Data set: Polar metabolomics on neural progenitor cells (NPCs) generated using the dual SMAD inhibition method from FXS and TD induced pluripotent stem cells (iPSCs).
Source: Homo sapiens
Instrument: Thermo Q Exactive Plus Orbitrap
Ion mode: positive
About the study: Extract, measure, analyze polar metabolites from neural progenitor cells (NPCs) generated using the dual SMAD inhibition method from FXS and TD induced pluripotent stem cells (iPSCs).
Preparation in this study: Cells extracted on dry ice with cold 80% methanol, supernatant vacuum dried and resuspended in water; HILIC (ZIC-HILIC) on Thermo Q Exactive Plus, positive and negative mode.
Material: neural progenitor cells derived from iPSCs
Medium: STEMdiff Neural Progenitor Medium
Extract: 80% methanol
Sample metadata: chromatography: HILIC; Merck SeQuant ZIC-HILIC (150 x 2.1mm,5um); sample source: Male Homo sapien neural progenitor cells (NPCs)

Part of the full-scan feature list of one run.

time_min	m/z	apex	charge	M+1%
5.12	148.060	1.0e5	-	-
5.12	316.954	6.4e4	-	-
5.12	448.290	5.6e4	-	-
5.15	129.102	5.3e5	-	-
5.15	84.081	2.0e5	-	-
5.15	142.948	6.3e4	-	-
5.15	218.936	6.1e4	-	-
5.15	352.248	4.6e4	-	-
5.15	140.071	4.5e4	-	-
5.15	165.091	4.1e4	-	-
5.15	181.097	4.0e4	-	-
5.17	157.080	1.6e5	-	-
5.17	94.066	9.6e4	-	-
5.17	168.069	8.5e4	-	-
5.17	268.212	7.5e4	-	-
5.17	177.077	7.1e4	-	-
5.17	176.143	6.0e4	-	-
5.17	216.158	5.7e4	-	-
5.17	233.079	4.7e4	-	-
5.17	234.149	3.4e4	-	-
5.20	262.165	2.1e5	-	-
5.20	284.197	1.7e5	-	-
5.20	203.103	1.2e5	-	-
5.20	212.106	6.5e4	-	-
5.22	190.107	3.2e5	-	-
5.22	200.176	3.0e5	-	-
5.22	192.024	1.1e5	-	-
5.22	235.090	7.0e4	-	-
5.22	185.111	6.4e4	-	-
5.22	215.139	4.4e4	-	-
5.22	213.139	4.2e4	-	-
5.24	132.106	2.7e5	-	-
5.24	217.154	1.2e5	-	-
5.24	216.058	1.1e5	-	-
5.24	162.022	9.6e4	-	-
5.24	260.124	8.6e4	-	-
5.24	212.085	8.1e4	-	-
5.24	132.086	7.9e4	-	-
5.24	111.044	5.8e4	-	-
5.24	133.076	5.5e4	-	-
